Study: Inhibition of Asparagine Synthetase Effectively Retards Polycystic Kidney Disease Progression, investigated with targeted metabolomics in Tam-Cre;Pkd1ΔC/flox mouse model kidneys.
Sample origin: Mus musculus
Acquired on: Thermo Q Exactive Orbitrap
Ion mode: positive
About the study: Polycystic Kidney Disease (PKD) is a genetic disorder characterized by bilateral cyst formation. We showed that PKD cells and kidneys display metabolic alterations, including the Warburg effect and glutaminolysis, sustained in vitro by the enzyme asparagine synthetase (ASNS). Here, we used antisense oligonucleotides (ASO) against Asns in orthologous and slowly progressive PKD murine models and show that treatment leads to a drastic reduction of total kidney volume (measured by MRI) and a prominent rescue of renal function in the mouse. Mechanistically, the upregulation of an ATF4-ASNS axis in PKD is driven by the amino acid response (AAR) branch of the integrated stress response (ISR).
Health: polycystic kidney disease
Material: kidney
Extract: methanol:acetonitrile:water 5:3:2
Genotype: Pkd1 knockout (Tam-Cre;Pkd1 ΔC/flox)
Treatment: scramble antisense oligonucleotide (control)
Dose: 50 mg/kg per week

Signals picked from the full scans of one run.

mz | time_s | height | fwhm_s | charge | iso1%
246.862 | 238 | 3.3e5 | 5 | - | -
329.919 | 238 | 2.7e5 | 6 | - | -
78.500 | 238 | 2.3e5 | 1 | - | -
160.970 | 238 | 2.1e5 | 12 | - | -
91.009 | 238 | 2.0e5 | 6 | - | -
114.961 | 238 | 1.9e5 | 4 | - | -
119.516 | 238 | 1.7e5 | 5 | - | -
113.519 | 238 | 1.6e5 | 2 | - | -
318.792 | 238 | 1.6e5 | 6 | - | -
138.980 | 238 | 1.4e5 | 11 | - | -
505.749 | 238 | 1.1e5 | 2 | - | -
109.516 | 238 | 1.1e5 | 2 | - | -
101.010 | 238 | 9.7e4 | 2 | - | -
200.996 | 238 | 9.8e5 | 15 | - | -
155.991 | 238 | 9.5e5 | 17 | - | -
359.819 | 238 | 3.8e5 | 6 | - | -
69.495 | 238 | 2.0e5 | 3 | - | -
177.980 | 238 | 1.6e5 | 9 | - | -
167.986 | 238 | 1.5e5 | 2 | - | -
464.722 | 238 | 1.1e5 | 8 | - | -
227.983 | 238 | 9.7e4 | 2 | - | -
183.021 | 238 | 6.4e5 | 11 | - | -
201.991 | 238 | 6.2e5 | 11 | - | -
101.012 | 238 | 2.2e5 | 3 | - | -
140.981 | 238 | 2.0e5 | 4 | - | -
160.984 | 238 | 1.4e5 | 6 | - | -
130.979 | 238 | 1.2e5 | 1 | - | -
110.511 | 238 | 1.0e5 | 2 | - | -
300.920 | 238 | 2.9e5 | 9 | - | -
143.959 | 238 | 2.6e5 | 1 | - | -
714.726 | 238 | 2.5e5 | 3 | - | -
241.027 | 238 | 1.3e5 | 4 | - | -
173.001 | 238 | 1.3e5 | 7 | - | -
354.932 | 238 | 1.3e5 | 7 | - | -
110.032 | 238 | 1.1e5 | 8 | - | -
119.957 | 238 | 9.1e4 | 4 | - | -
110.037 | 238 | 8.0e4 | 2 | - | -
119.014 | 239 | 1.7e6 | 9 | - | -
119.029 | 239 | 6.0e5 | 4 | - | -
145.986 | 239 | 1.6e5 | 9 | - | -
252.401 | 239 | 1.4e5 | 6 | - | -
264.873 | 239 | 1.2e5 | 6 | - | -
193.930 | 239 | 1.1e5 | 2 | - | -
88.076 | 239 | 8.3e4 | 1 | - | -
285.893 | 239 | 7.9e5 | 8 | - | -
107.020 | 239 | 5.7e5 | 5 | - | -
100.932 | 239 | 1.6e5 | 12 | - | -
140.041 | 239 | 9.5e4 | 2 | - | -
125.536 | 239 | 3.3e5 | 9 | - | -
286.892 | 239 | 2.3e5 | 8 | - | -
272.914 | 239 | 2.0e5 | 5 | - | -
119.517 | 239 | 1.8e5 | 4 | - | -
132.975 | 239 | 1.7e5 | 12 | - | -
330.163 | 239 | 1.5e5 | 1 | - | -
116.524 | 240 | 1.4e6 | 9 | - | -
303.904 | 240 | 2.0e5 | 9 | - | -
193.989 | 240 | 1.9e5 | 13 | - | -
411.020 | 240 | 1.5e5 | 3 | - | -
104.522 | 240 | 1.4e5 | 2 | - | -
331.915 | 240 | 1.3e5 | 10 | - | -
97.516 | 240 | 1.3e5 | 5 | - | -
158.993 | 240 | 1.1e5 | 7 | - | -
336.803 | 240 | 1.0e5 | 7 | - | -
69.495 | 240 | 1.4e5 | 3 | - | -
106.021 | 240 | 1.3e5 | 3 | - | -
153.998 | 240 | 1.3e5 | 2 | - | -
156.994 | 240 | 1.3e5 | 2 | - | -
143.959 | 240 | 3.2e5 | 2 | - | -
169.006 | 240 | 2.8e5 | 7 | - | -
119.528 | 240 | 2.5e5 | 8 | - | -
120.026 | 240 | 2.3e5 | 3 | - | -
72.937 | 240 | 1.8e5 | 3 | - | -
199.001 | 240 | 8.6e4 | 2 | - | -
199.181 | 240 | 8.1e4 | 4 | - | -
117.028 | 240 | 3.8e5 | 1 | - | -
96.011 | 240 | 1.8e5 | 4 | - | -
83.536 | 240 | 1.6e5 | 7 | - | -
714.560 | 240 | 1.4e5 | 2 | - | -
247.468 | 240 | 1.4e5 | 3 | - | -
357.823 | 240 | 1.0e5 | 2 | - | -
108.015 | 241 | 5.5e5 | 14 | - | -
131.035 | 241 | 3.2e5 | 1 | - | -
111.530 | 241 | 2.6e5 | 10 | - | -
145.954 | 241 | 1.3e5 | 7 | - | -
167.999 | 241 | 1.6e6 | 8 | 1 | 8
98.016 | 241 | 3.6e5 | 1 | - | -
143.997 | 241 | 1.6e5 | 4 | - | -
147.970 | 241 | 3.2e5 | 3 | - | -
143.959 | 241 | 2.9e5 | 4 | - | -
329.919 | 241 | 2.7e5 | 2 | - | -
77.001 | 241 | 2.2e5 | 4 | - | -
101.011 | 241 | 1.5e5 | 5 | - | -
92.014 | 241 | 1.2e5 | 4 | - | -
143.981 | 241 | 1.1e5 | 2 | - | -
72.937 | 241 | 2.0e5 | 3 | - | -
165.994 | 241 | 1.9e5 | 7 | - | -
78.500 | 241 | 1.7e5 | 3 | - | -
130.086 | 241 | 1.1e5 | 2 | - | -
217.998 | 241 | 9.1e4 | 3 | - | -
115.964 | 242 | 1.2e6 | 12 | - | -
